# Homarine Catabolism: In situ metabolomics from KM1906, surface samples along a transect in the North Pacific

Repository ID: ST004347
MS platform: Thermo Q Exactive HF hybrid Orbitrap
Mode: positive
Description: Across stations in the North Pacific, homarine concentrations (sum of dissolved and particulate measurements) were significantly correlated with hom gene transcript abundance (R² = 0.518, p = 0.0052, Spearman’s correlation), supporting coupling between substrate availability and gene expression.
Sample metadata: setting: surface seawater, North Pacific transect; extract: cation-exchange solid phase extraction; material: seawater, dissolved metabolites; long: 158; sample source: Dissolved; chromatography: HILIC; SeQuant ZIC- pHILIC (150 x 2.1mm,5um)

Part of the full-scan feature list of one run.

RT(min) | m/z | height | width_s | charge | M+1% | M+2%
2.80 | 456.884 | 1.8e4 | 21 | - | - | -
2.80 | 185.154 | 1.8e4 | 22 | - | - | -
2.82 | 105.034 | 1.7e4 | 44 | - | - | -
2.82 | 319.055 | 1.6e4 | 22 | - | - | -
2.83 | 235.081 | 3.2e4 | 62 | - | - | -
2.83 | 160.133 | 1.9e4 | 64 | - | - | -
2.83 | 234.134 | 1.6e4 | 29 | - | - | -
2.85 | 104.037 | 2.0e4 | 23 | - | - | -
2.85 | 182.118 | 1.8e4 | 36 | - | - | -
2.86 | 216.095 | 3.8e4 | 60 | - | - | -
2.86 | 155.045 | 2.3e4 | 22 | - | - | -
2.86 | 389.090 | 1.6e4 | 14 | - | - | -
2.88 | 96.056 | 7.8e4 | 13 | - | - | -
2.88 | 141.114 | 7.5e4 | 11 | - | - | -
2.88 | 123.056 | 6.1e4 | 7 | - | - | -
2.88 | 85.052 | 5.5e4 | 10 | - | - | -
2.88 | 107.061 | 4.8e4 | 14 | - | - | -
2.88 | 110.072 | 3.9e4 | 12 | - | - | -
2.88 | 137.035 | 2.5e4 | 28 | - | - | -
2.88 | 136.062 | 2.2e4 | 8 | - | - | -
2.88 | 191.013 | 1.8e4 | 21 | - | - | -
2.88 | 141.984 | 1.8e4 | 15 | - | - | -
2.89 | 84.056 | 4.7e4 | 13 | - | - | -
2.89 | 73.085 | 4.6e4 | 15 | - | - | -
2.89 | 111.067 | 3.7e4 | 7 | - | - | -
2.89 | 159.022 | 2.6e4 | 6 | - | - | -
2.89 | 144.081 | 2.5e4 | 20 | - | - | -
2.89 | 150.128 | 2.3e4 | 7 | - | - | -
2.89 | 105.070 | 2.0e4 | 21 | - | - | -
2.89 | 120.081 | 1.9e4 | 12 | - | - | -
2.89 | 73.040 | 1.9e4 | 26 | - | - | -
2.89 | 126.128 | 1.9e4 | 117 | - | - | -
2.89 | 113.079 | 1.5e4 | 6 | - | - | -
2.89 | 131.090 | 1.5e4 | 5 | - | - | -
2.91 | 153.057 | 2.1e4 | 21 | - | - | -
2.92 | 84.081 | 2.7e4 | 32 | - | - | -
2.92 | 160.023 | 2.1e4 | 45 | - | - | -
2.92 | 70.041 | 2.0e4 | 20 | - | - | -
2.92 | 143.082 | 1.8e4 | 6 | - | - | -
2.94 | 68.050 | 2.2e4 | 64 | - | - | -
2.94 | 304.248 | 1.9e4 | 38 | - | - | -
2.94 | 134.097 | 1.5e4 | 23 | - | - | -
2.94 | 482.406 | 1.5e4 | 23 | - | - | -
2.96 | 203.139 | 2.4e4 | 44 | - | - | -
2.96 | 302.306 | 1.9e4 | 110 | - | - | -
2.96 | 181.015 | 1.6e4 | 21 | - | - | -
2.96 | 184.133 | 1.4e4 | 9 | - | - | -
2.97 | 131.076 | 7.4e4 | 20 | - | - | -
2.97 | 335.979 | 4.2e4 | 60 | - | - | -
2.97 | 209.013 | 2.3e4 | 39 | - | - | -
2.97 | 552.871 | 2.1e4 | 38 | - | - | -
2.97 | 227.311 | 1.8e4 | 22 | - | - | -
2.97 | 197.021 | 1.8e4 | 20 | - | - | -
2.97 | 176.043 | 1.5e4 | 13 | - | - | -
2.99 | 216.066 | 7.3e4 | 24 | - | - | -
2.99 | 400.888 | 6.9e4 | 160 | - | - | -
2.99 | 111.056 | 6.6e4 | 35 | - | - | -
2.99 | 186.149 | 2.2e4 | 129 | - | - | -
2.99 | 382.877 | 2.1e4 | 66 | - | - | -
2.99 | 218.212 | 2.0e4 | 42 | - | - | -
2.99 | 108.045 | 1.9e4 | 57 | - | - | -
2.99 | 521.359 | 1.8e4 | 31 | - | - | -
2.99 | 140.011 | 1.8e4 | 12 | - | - | -
2.99 | 230.085 | 1.7e4 | 75 | - | - | -
2.99 | 305.107 | 1.7e4 | 7 | - | - | -
2.99 | 263.042 | 1.7e4 | 20 | - | - | -
2.99 | 334.311 | 1.7e4 | 8 | - | - | -
2.99 | 319.055 | 1.5e4 | 12 | - | - | -
3.00 | 294.952 | 7.7e4 | 157 | - | - | -
3.00 | 474.894 | 3.3e4 | 57 | - | - | -
3.00 | 109.076 | 3.0e4 | 86 | - | - | -
3.00 | 382.130 | 2.4e4 | 34 | - | - | -
3.00 | 193.095 | 2.2e4 | 32 | - | - | -
3.00 | 189.066 | 2.0e4 | 20 | - | - | -
3.00 | 209.154 | 2.0e4 | 14 | - | - | -
3.00 | 304.176 | 1.7e4 | 61 | - | - | -
3.00 | 140.082 | 1.7e4 | 7 | - | - | -
3.00 | 154.123 | 1.5e4 | 5 | - | - | -
3.00 | 137.071 | 1.5e4 | 6 | - | - | -
3.02 | 233.186 | 2.6e4 | 26 | - | - | -
3.02 | 186.185 | 2.3e4 | 73 | - | - | -
3.02 | 280.045 | 1.8e4 | 13 | - | - | -
3.02 | 185.184 | 1.8e4 | 7 | - | - | -
3.02 | 460.270 | 1.6e4 | 7 | - | - | -
3.02 | 220.170 | 1.6e4 | 14 | - | - | -
3.02 | 117.139 | 1.5e4 | 46 | - | - | -
3.03 | 107.071 | 3.7e4 | 21 | - | - | -
3.03 | 124.112 | 2.2e4 | 50 | - | - | -
3.03 | 142.004 | 1.7e4 | 27 | - | - | -
3.06 | 425.267 | 1.9e4 | 6 | - | - | -
3.08 | 112.051 | 4.9e4 | 24 | - | - | -
3.10 | 113.079 | 1.8e4 | 23 | - | - | -
3.10 | 148.039 | 1.8e4 | 39 | - | - | -
3.10 | 334.311 | 1.6e4 | 31 | - | - | -
3.13 | 478.865 | 2.9e4 | 69 | - | - | -
3.13 | 256.059 | 2.0e4 | 44 | - | - | -
3.13 | 133.064 | 1.5e4 | 17 | - | - | -
3.14 | 416.374 | 1.8e4 | 60 | - | - | -
3.14 | 230.065 | 1.8e4 | 8 | - | - | -
3.16 | 437.346 | 1.5e4 | 12 | - | - | -
3.17 | 67.042 | 3.1e4 | 29 | - | - | -
3.17 | 306.181 | 1.5e4 | 26 | - | - | -
3.19 | 141.114 | 8.1e4 | 18 | - | - | -
3.19 | 158.097 | 1.9e4 | 52 | - | - | -
3.19 | 198.113 | 1.7e4 | 29 | - | - | -
3.19 | 120.081 | 1.6e4 | 20 | - | - | -
3.19 | 100.040 | 1.6e4 | 31 | - | - | -
3.19 | 138.091 | 1.5e4 | 6 | - | - | -
3.20 | 104.107 | 1.8e4 | 76 | - | - | -
3.20 | 537.167 | 1.6e4 | 9 | - | - | -
3.20 | 72.045 | 1.6e4 | 6 | - | - | -
3.22 | 460.270 | 2.3e4 | 21 | - | - | -
3.22 | 184.108 | 1.6e4 | 14 | - | - | -
3.22 | 214.984 | 1.5e4 | 19 | - | - | -
3.24 | 113.071 | 4.0e4 | 50 | - | - | -
3.24 | 157.097 | 2.6e4 | 101 | - | - | -
3.24 | 208.191 | 1.7e4 | 62 | - | - | -
3.24 | 432.239 | 1.6e4 | 36 | - | - | -
3.25 | 183.169 | 2.7e4 | 166 | - | - | -
3.25 | 278.212 | 1.7e4 | 49 | - | - | -
3.25 | 153.066 | 1.6e4 | 20 | - | - | -
3.25 | 249.185 | 1.6e4 | 13 | - | - | -
3.27 | 234.134 | 1.8e4 | 51 | - | - | -
3.27 | 264.160 | 1.6e4 | 31 | - | - | -
3.28 | 115.076 | 1.7e4 | 19 | - | - | -
3.30 | 243.207 | 2.1e4 | 69 | - | - | -
3.30 | 227.307 | 2.1e4 | 23 | - | - | -
3.31 | 88.096 | 1.5e4 | 39 | - | - | -
3.34 | 141.113 | 7.4e4 | 9 | - | - | -
3.34 | 709.516 | 2.2e4 | 106 | - | - | -
3.34 | 170.154 | 1.6e4 | 15 | - | - | -
3.36 | 275.278 | 1.5e4 | 7 | - | - | -
3.39 | 384.146 | 1.9e4 | 17 | - | - | -
3.39 | 261.144 | 1.9e4 | 18 | - | - | -
3.39 | 318.300 | 1.8e4 | 31 | - | - | -
3.39 | 169.097 | 1.7e4 | 9 | - | - | -
3.39 | 181.015 | 1.6e4 | 23 | - | - | -
3.39 | 246.243 | 1.6e4 | 45 | - | - | -
3.41 | 122.024 | 3.5e4 | 18 | - | - | -
3.41 | 438.379 | 2.0e4 | 74 | - | - | -
3.41 | 415.212 | 1.5e4 | 11 | - | - | -
3.42 | 145.986 | 1.6e4 | 10 | - | - | -
3.44 | 141.983 | 1.8e4 | 26 | - | - | -
3.44 | 158.081 | 1.5e4 | 69 | - | - | -
3.44 | 222.113 | 1.5e4 | 27 | - | - | -
3.47 | 136.112 | 1.6e4 | 24 | - | - | -
3.47 | 234.918 | 1.5e4 | 40 | - | - | -
3.48 | 278.903 | 2.1e4 | 39 | - | - | -
3.50 | 371.327 | 1.5e4 | 36 | - | - | -
3.52 | 130.006 | 3.6e4 | 21 | - | - | -
3.52 | 152.128 | 1.7e4 | 31 | - | - | -
3.53 | 140.034 | 4.8e4 | 21 | - | - | -
3.53 | 173.955 | 1.5e4 | 7 | - | - | -
3.56 | 150.113 | 3.1e4 | 30 | - | - | -
3.56 | 428.276 | 1.7e4 | 50 | - | - | -
3.56 | 104.037 | 1.6e4 | 7 | - | - | -
3.59 | 275.277 | 1.7e4 | 31 | - | - | -
3.59 | 171.102 | 1.7e4 | 15 | - | - | -
3.61 | 125.096 | 1.8e4 | 49 | - | - | -
3.63 | 107.061 | 4.1e4 | 10 | - | - | -
3.63 | 198.149 | 1.8e4 | 64 | - | - | -
3.63 | 105.070 | 1.8e4 | 54 | - | - | -
3.63 | 126.055 | 1.6e4 | 22 | - | - | -
3.64 | 96.056 | 4.7e4 | 16 | - | - | -
3.64 | 85.052 | 4.0e4 | 9 | - | - | -
3.64 | 84.056 | 3.2e4 | 9 | - | - | -
3.64 | 111.067 | 3.2e4 | 12 | - | - | -
3.64 | 324.217 | 2.9e4 | 22 | - | - | -
3.64 | 137.057 | 2.9e4 | 8 | - | - | -
3.64 | 123.056 | 2.9e4 | 17 | - | - | -
3.64 | 97.051 | 2.7e4 | 15 | - | - | -
3.64 | 144.081 | 2.5e4 | 22 | - | - | -
3.64 | 343.154 | 1.9e4 | 45 | - | - | -
3.64 | 218.937 | 1.8e4 | 32 | - | - | -
3.64 | 136.062 | 1.7e4 | 6 | - | - | -
3.64 | 212.165 | 1.7e4 | 75 | - | - | -
3.64 | 460.270 | 1.5e4 | 30 | - | - | -
3.66 | 246.134 | 2.1e4 | 40 | - | - | -
3.66 | 139.112 | 2.1e4 | 16 | - | - | -
3.66 | 394.353 | 1.9e4 | 30 | - | - | -
3.67 | 117.074 | 4.1e4 | 23 | - | - | -
3.67 | 91.051 | 2.7e4 | 36 | - | - | -
3.67 | 149.014 | 1.7e4 | 49 | - | - | -
3.69 | 145.097 | 2.9e4 | 27 | - | - | -
3.69 | 173.071 | 1.5e4 | 23 | - | - | -
3.69 | 288.253 | 1.5e4 | 34 | - | - | -
3.69 | 150.092 | 1.5e4 | 28 | - | - | -
3.69 | 350.327 | 1.5e4 | 16 | - | - | -
3.70 | 304.248 | 2.0e4 | 30 | - | - | -
3.70 | 170.154 | 1.7e4 | 31 | - | - | -
3.70 | 211.200 | 1.6e4 | 84 | - | - | -
3.72 | 150.027 | 2.5e4 | 144 | - | - | -
3.72 | 189.149 | 1.7e4 | 29 | - | - | -
3.72 | 227.303 | 1.6e4 | 11 | - | - | -
3.73 | 139.050 | 8.3e4 | 33 | - | - | -
3.73 | 98.061 | 5.6e4 | 24 | - | - | -
3.73 | 143.082 | 1.9e4 | 34 | - | - | -
3.73 | 160.097 | 1.9e4 | 47 | - | - | -
3.73 | 552.871 | 1.6e4 | 57 | - | - | -
3.73 | 173.092 | 1.5e4 | 13 | - | - | -
